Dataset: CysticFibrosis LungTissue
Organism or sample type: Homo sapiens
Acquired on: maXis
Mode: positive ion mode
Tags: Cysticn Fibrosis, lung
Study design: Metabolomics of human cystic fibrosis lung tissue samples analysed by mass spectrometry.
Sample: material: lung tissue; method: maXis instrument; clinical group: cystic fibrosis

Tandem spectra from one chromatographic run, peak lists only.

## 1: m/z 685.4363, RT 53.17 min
1) [317.2125:32]
2) [683.1004:49]
3) [683.2520:54]
4) [683.4413:38]
5) [685.4366:1000]

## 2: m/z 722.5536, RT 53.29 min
1) [120.9710:34]
2) [146.9809:102]
3) [179.2052:43]
4) [184.0711:137]
5) [185.0733:35]
6) [279.2354:45]
7) [279.2617:38]
8) [364.2646:56]
9) [403.2479:41]
10) [420.3247:45]
11) [543.4907:33]
12) [560.4911:41]
13) [681.4517:44]
14) [685.4377:486]
15) [686.4296:67]
16) [687.9382:51]
17) [719.4297:37]
18) [722.5526:1000]

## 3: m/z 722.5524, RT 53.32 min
1) [120.9620:44]
2) [135.1202:66]
3) [172.1218:46]
4) [184.0759:172]
5) [219.2063:49]
6) [226.9593:71]
7) [255.1766:51]
8) [279.2797:60]
9) [441.2396:56]
10) [493.3356:54]
11) [542.4913:99]
12) [664.4409:39]
13) [681.4804:61]
14) [685.4334:454]
15) [686.4414:137]
16) [686.9706:72]
17) [706.6929:49]
18) [722.5549:1000]

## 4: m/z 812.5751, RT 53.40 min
1) [51.0377:70]
2) [135.1064:163]
3) [146.9799:176]
4) [150.1281:1000]
5) [151.1324:155]
6) [184.0734:377]
7) [208.0001:54]
8) [603.5140:70]
9) [604.5295:98]
10) [626.5203:51]
11) [627.5336:71]
12) [808.5715:137]
13) [808.5871:170]
14) [809.5793:128]
15) [809.6608:56]
16) [810.6007:217]
17) [810.7075:77]
18) [812.5709:150]

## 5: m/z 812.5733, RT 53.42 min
1) [106.0602:50]
2) [135.1004:79]
3) [146.9798:181]
4) [149.9367:48]
5) [150.1268:1000]
6) [151.1324:191]
7) [164.1495:54]
8) [184.0728:322]
9) [207.9980:49]
10) [270.9842:77]
11) [627.5272:85]
12) [627.5856:51]
13) [628.5522:52]
14) [743.6296:53]
15) [808.5956:122]
16) [809.6285:147]
17) [809.7660:74]
18) [810.6076:224]

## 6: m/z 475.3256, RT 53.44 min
1) [135.0007:110]
2) [137.0123:61]
3) [270.9867:51]
4) [472.3639:72]
5) [475.3242:1000]

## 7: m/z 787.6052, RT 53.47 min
1) [98.9818:50]
2) [122.0950:51]
3) [184.0737:1000]
4) [185.0749:134]
5) [579.5173:53]
6) [600.4871:44]
7) [602.5211:51]
8) [603.5355:84]
9) [722.5529:122]
10) [723.5677:141]
11) [730.4927:66]
12) [738.7393:68]
13) [751.4979:43]
14) [780.5549:78]
15) [783.5662:184]
16) [784.4825:46]
17) [784.5710:295]
18) [785.6041:129]

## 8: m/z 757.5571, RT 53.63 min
1) [119.0048:51]
2) [124.9980:58]
3) [146.9799:85]
4) [184.0733:1000]
5) [185.0738:41]
6) [186.0800:46]
7) [226.9523:49]
8) [295.3289:52]
9) [393.3033:34]
10) [551.4867:107]
11) [573.4893:88]
12) [704.0217:52]
13) [754.5497:63]
14) [755.0011:60]
15) [755.5490:42]
16) [757.5616:51]

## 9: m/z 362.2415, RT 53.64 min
1) [148.1213:53]
2) [158.9603:77]
3) [226.9531:154]
4) [230.0590:40]
5) [282.8712:38]
6) [360.3261:55]
7) [362.2416:1000]

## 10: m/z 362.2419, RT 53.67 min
1) [90.9760:33]
2) [150.1311:34]
3) [158.9603:113]
4) [226.9519:83]
5) [230.0633:60]
6) [232.0609:39]
7) [344.2141:30]
8) [362.2421:1000]

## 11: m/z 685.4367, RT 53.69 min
1) [317.2039:41]
2) [421.7572:53]
3) [683.2551:96]
4) [683.4611:49]
5) [685.4321:1000]

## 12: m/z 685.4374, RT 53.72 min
1) [219.7948:60]
2) [413.2561:47]
3) [615.5026:57]
4) [659.3994:38]
5) [683.2264:66]
6) [683.4318:76]
7) [683.6403:42]
8) [683.7899:50]
9) [685.4335:1000]
